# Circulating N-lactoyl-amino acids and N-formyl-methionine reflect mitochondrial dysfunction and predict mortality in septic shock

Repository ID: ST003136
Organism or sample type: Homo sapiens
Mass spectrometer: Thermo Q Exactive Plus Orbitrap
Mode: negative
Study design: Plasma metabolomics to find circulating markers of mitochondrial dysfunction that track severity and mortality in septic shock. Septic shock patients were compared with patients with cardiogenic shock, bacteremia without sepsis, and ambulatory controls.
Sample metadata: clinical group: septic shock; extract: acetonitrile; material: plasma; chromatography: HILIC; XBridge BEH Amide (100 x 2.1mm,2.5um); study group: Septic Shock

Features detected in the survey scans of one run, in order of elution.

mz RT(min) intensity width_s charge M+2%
293.176 6.34 1.3e5 8 - -
733.051 6.34 1.2e5 5 - -
115.076 6.34 1.0e5 25 - -
605.005 6.34 9.4e4 8 - -
153.999 6.34 9.4e4 6 - -
174.041 6.34 9.1e4 5 - -
178.072 6.34 9.0e4 5 - -
72.009 6.34 7.9e4 25 - -
227.005 6.34 7.2e4 13 - -
115.040 6.36 1.2e5 24 - -
389.126 6.36 7.5e4 12 - -
195.142 6.36 5.2e4 9 - -
644.998 6.36 4.9e4 6 - -
426.143 6.38 7.1e4 8 - -
165.019 6.38 6.0e4 5 - -
91.030 6.40 2.0e5 7 - -
396.115 6.40 1.7e5 5 - -
144.976 6.40 1.5e5 10 - -
87.045 6.40 1.3e5 32 - -
74.025 6.40 9.2e4 20 - -
132.020 6.40 6.0e4 24 - -
297.103 6.42 4.2e5 8 1 -
434.949 6.42 1.8e5 8 - -
255.048 6.42 1.6e5 7 - -
392.938 6.42 1.2e5 7 - -
114.933 6.42 1.1e5 6 - -
182.989 6.42 1.1e5 10 - -
154.947 6.42 9.1e4 6 - -
217.034 6.42 5.5e4 7 - -
540.913 6.42 5.2e4 7 - -
228.932 6.42 5.1e4 8 - -
556.944 6.42 4.8e4 6 - -
172.958 6.44 5.9e5 10 - -
233.078 6.44 5.7e5 7 1 -
215.067 6.44 3.7e5 7 1 -
255.060 6.44 1.6e5 7 - -
90.019 6.44 1.0e5 25 - -
474.941 6.44 7.2e4 7 - -
277.042 6.44 6.3e4 6 - -
220.945 6.44 6.0e4 8 - -
